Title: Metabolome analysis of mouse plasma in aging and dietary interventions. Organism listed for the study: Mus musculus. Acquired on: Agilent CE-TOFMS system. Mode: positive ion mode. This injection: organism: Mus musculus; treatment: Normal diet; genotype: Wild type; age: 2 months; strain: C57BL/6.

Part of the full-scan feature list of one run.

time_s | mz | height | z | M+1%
869 | 64.020 | 2.7e3 | - | -
870 | 66.230 | 8.1e3 | - | -
870 | 129.033 | 7.3e3 | - | -
870 | 107.069 | 3.8e3 | - | -
870 | 135.024 | 3.3e3 | - | -
872 | 83.149 | 2.7e3 | - | -
874 | 66.024 | 8.6e3 | - | -
874 | 97.172 | 4.9e3 | - | -
874 | 202.480 | 3.6e3 | - | -
874 | 97.216 | 3.1e3 | - | -
874 | 197.229 | 2.2e3 | - | -
875 | 66.314 | 6.6e3 | - | -
876 | 66.808 | 3.7e3 | - | -
876 | 107.073 | 3.3e3 | - | -
878 | 116.996 | 5.7e3 | - | -
878 | 68.018 | 4.2e3 | - | -
878 | 101.009 | 2.5e3 | - | -
878 | 66.465 | 5.7e3 | - | -
878 | 67.002 | 3.1e3 | - | -
880 | 64.868 | 2.2e3 | - | -
882 | 107.069 | 3.5e3 | - | -
882 | 66.701 | 4.4e3 | - | -
882 | 66.658 | 4.4e3 | - | -
882 | 51.106 | 2.3e3 | - | -
884 | 153.031 | 7.6e3 | - | -
884 | 165.063 | 7.0e3 | - | -
884 | 162.991 | 4.5e3 | - | -
884 | 68.023 | 4.4e3 | - | -
884 | 135.024 | 3.6e3 | - | -
884 | 84.962 | 2.6e3 | - | -
884 | 64.719 | 2.2e3 | - | -
885 | 129.033 | 8.1e3 | - | -
886 | 64.019 | 2.7e3 | - | -
886 | 297.245 | 2.6e3 | - | -
888 | 425.220 | 6.9e3 | - | -
888 | 66.408 | 6.1e3 | - | -
888 | 66.926 | 3.3e3 | - | -
889 | 135.028 | 3.1e3 | - | -
889 | 67.238 | 2.9e3 | - | -
890 | 66.211 | 8.7e3 | - | -
890 | 68.998 | 5.5e3 | - | -
892 | 267.228 | 2.6e3 | - | -
893 | 385.291 | 2.3e3 | - | -
893 | 267.234 | 2.2e3 | - | -
894 | 66.681 | 4.4e3 | - | -
894 | 162.995 | 3.7e3 | - | -
894 | 64.016 | 2.9e3 | - | -
895 | 68.021 | 4.0e3 | - | -
895 | 385.298 | 2.4e3 | - | -
896 | 129.033 | 7.0e3 | - | -
896 | 107.069 | 3.5e3 | - | -
896 | 425.213 | 6.7e3 | - | -
896 | 68.071 | 3.0e3 | - | -
897 | 297.239 | 2.7e3 | 1 | 27
898 | 64.979 | 2.8e3 | - | -
898 | 93.053 | 3.9e3 | - | -
898 | 87.081 | 2.5e3 | - | -
899 | 116.986 | 4.9e3 | - | -
899 | 68.018 | 4.1e3 | - | -
899 | 117.010 | 2.9e3 | - | -
899 | 165.015 | 2.8e3 | - | -
900 | 66.606 | 4.4e3 | - | -
900 | 216.197 | 3.9e3 | - | -
901 | 425.213 | 6.2e3 | - | -
902 | 67.257 | 2.8e3 | - | -
902 | 153.035 | 7.1e3 | - | -
902 | 67.323 | 2.6e3 | - | -
902 | 64.868 | 2.3e3 | - | -
904 | 66.775 | 3.9e3 | - | -
904 | 67.021 | 3.2e3 | - | -
905 | 129.029 | 7.9e3 | - | -
905 | 104.071 | 5.7e3 | - | -
906 | 116.996 | 6.0e3 | - | -
906 | 135.024 | 3.6e3 | - | -
906 | 84.961 | 2.7e3 | - | -
907 | 244.092 | 2.5e3 | - | -
908 | 129.033 | 7.9e3 | - | -
909 | 66.319 | 6.8e3 | - | -
911 | 66.653 | 4.3e3 | - | -
911 | 66.681 | 4.2e3 | - | -
912 | 107.072 | 3.3e3 | - | -
912 | 66.794 | 3.8e3 | - | -
913 | 67.408 | 2.3e3 | - | -
914 | 64.980 | 2.4e3 | - | -
914 | 66.230 | 7.7e3 | - | -
914 | 153.031 | 7.0e3 | - | -
914 | 66.719 | 4.0e3 | - | -
915 | 66.024 | 8.8e3 | - | -
915 | 425.212 | 6.2e3 | - | -
915 | 67.266 | 2.5e3 | - | -
916 | 67.389 | 2.5e3 | - | -
916 | 68.080 | 2.4e3 | - | -
916 | 66.738 | 3.9e3 | - | -
916 | 84.963 | 2.4e3 | - | -
917 | 164.985 | 2.5e3 | - | -
920 | 67.328 | 2.7e3 | - | -
920 | 116.986 | 4.0e3 | - | -
921 | 66.253 | 7.5e3 | - | -
921 | 125.039 | 3.0e3 | - | -
922 | 129.033 | 7.6e3 | - | -
